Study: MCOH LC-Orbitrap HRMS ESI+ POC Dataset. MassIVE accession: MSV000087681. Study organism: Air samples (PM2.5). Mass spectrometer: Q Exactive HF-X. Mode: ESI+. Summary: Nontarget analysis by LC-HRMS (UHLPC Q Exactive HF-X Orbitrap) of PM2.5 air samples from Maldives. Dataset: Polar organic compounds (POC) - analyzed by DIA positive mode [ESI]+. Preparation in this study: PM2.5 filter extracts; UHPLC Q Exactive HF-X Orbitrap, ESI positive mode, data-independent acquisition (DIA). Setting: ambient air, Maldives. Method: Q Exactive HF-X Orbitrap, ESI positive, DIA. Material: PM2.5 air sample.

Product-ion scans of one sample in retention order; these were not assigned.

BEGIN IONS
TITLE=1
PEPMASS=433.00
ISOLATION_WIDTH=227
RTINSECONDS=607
55.055 999
59.061 59
82.073 102
83.057 117
83.093 245
100.079 108
100.116 791
101.118 51
110.060 52
111.044 137
163.644 56
182.154 166
209.165 54
210.149 348
213.178 85
227.176 156
228.160 72
242.175 106
337.212 82
343.307 136
369.239 106
423.247 72
END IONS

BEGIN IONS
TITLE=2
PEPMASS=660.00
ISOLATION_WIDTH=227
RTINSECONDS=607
55.055 104
82.073 23
83.093 142
100.079 59
100.116 999
101.118 65
110.060 42
111.044 122
112.076 35
126.092 24
127.087 31
128.071 121
139.087 70
140.071 60
182.154 485
183.158 58
192.139 23
209.165 216
210.149 330
211.153 44
226.192 56
227.176 26
END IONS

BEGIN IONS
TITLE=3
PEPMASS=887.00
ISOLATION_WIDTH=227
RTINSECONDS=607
80.955 200
87.050 370
89.066 999
96.925 403
99.048 225
100.116 458
111.044 235
112.896 764
114.893 325
128.954 324
133.086 299
164.921 716
180.895 238
182.154 194
182.191 191
209.165 395
210.149 707
215.128 344
679.513 558
680.516 266
701.495 331
866.535 208
END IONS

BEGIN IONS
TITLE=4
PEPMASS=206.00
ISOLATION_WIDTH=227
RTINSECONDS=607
53.039 66
55.018 44
55.055 243
59.049 65
59.061 73
65.039 106
67.054 71
79.059 89
81.077 73
83.093 95
91.060 207
93.074 51
95.054 113
95.090 48
98.988 52
100.116 999
101.118 68
105.071 51
107.087 51
115.054 50
119.086 46
121.101 43
END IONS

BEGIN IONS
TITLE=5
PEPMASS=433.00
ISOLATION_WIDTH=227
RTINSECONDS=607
55.055 999
59.061 67
82.073 110
83.057 133
83.093 282
100.079 94
100.116 811
101.118 57
110.060 54
111.044 142
163.644 50
182.154 173
209.165 61
210.149 392
213.178 96
227.176 177
228.160 82
242.175 114
337.212 105
343.307 150
369.239 122
423.247 79
END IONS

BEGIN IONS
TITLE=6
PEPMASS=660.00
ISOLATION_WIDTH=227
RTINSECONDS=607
55.055 110
82.073 26
83.093 141
100.079 59
100.116 999
101.118 66
110.060 39
111.044 123
112.076 34
126.092 26
127.087 32
128.071 130
139.087 73
140.071 59
182.154 463
183.158 53
192.138 22
209.165 205
210.149 333
211.153 40
226.192 62
227.176 25
END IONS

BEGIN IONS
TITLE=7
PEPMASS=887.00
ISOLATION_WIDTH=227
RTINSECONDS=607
80.955 241
87.050 426
89.066 999
96.925 439
99.048 215
100.116 486
111.044 224
112.896 798
114.893 287
128.954 319
133.086 322
164.921 779
180.895 313
182.154 175
182.191 189
209.165 382
210.149 775
215.128 290
679.513 485
680.516 210
701.496 387
785.551 211
END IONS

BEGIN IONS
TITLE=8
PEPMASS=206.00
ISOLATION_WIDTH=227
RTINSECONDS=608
51.023 44
53.039 70
55.055 228
59.049 74
59.061 76
65.039 88
67.054 75
79.059 92
81.077 69
83.093 98
91.060 216
93.074 57
95.054 108
95.090 45
98.988 48
100.116 999
101.118 64
105.071 51
107.087 50
115.054 52
121.101 45
123.081 41
END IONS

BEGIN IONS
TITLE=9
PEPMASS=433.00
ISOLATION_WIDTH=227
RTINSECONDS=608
55.055 999
57.070 58
59.061 61
82.073 113
83.057 121
83.093 242
100.079 95
100.116 810
110.060 52
111.044 146
163.644 53
182.154 167
209.165 58
210.149 350
213.178 87
227.176 149
228.160 71
242.175 117
337.212 91
343.307 128
369.239 119
423.247 83
END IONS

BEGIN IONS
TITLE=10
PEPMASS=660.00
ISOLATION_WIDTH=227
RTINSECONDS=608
55.055 107
82.073 24
83.093 140
98.100 21
100.079 57
100.116 999
101.118 65
110.060 40
111.044 122
112.076 32
126.092 26
127.087 34
128.071 119
139.087 76
140.071 62
182.154 490
183.158 54
209.165 220
210.149 340
211.153 41
226.192 59
227.176 26
END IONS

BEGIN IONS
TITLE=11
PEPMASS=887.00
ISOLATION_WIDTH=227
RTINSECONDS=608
80.955 229
87.050 437
89.066 999
96.925 409
99.048 176
100.116 404
111.044 194
112.896 766
114.893 309
128.954 295
133.086 294
164.921 675
180.895 249
209.165 400
210.149 712
215.128 318
453.344 177
679.513 547
680.516 201
701.495 349
702.498 171
785.551 288
END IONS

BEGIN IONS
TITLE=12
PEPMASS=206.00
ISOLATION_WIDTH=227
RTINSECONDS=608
53.039 67
55.055 238
59.049 78
59.061 64
65.039 98
67.054 65
69.070 47
79.059 90
81.077 73
83.093 96
91.060 196
93.074 66
95.054 114
95.090 52
98.988 50
100.116 999
101.118 59
105.071 59
107.087 54
109.065 47
115.054 48
119.086 47
END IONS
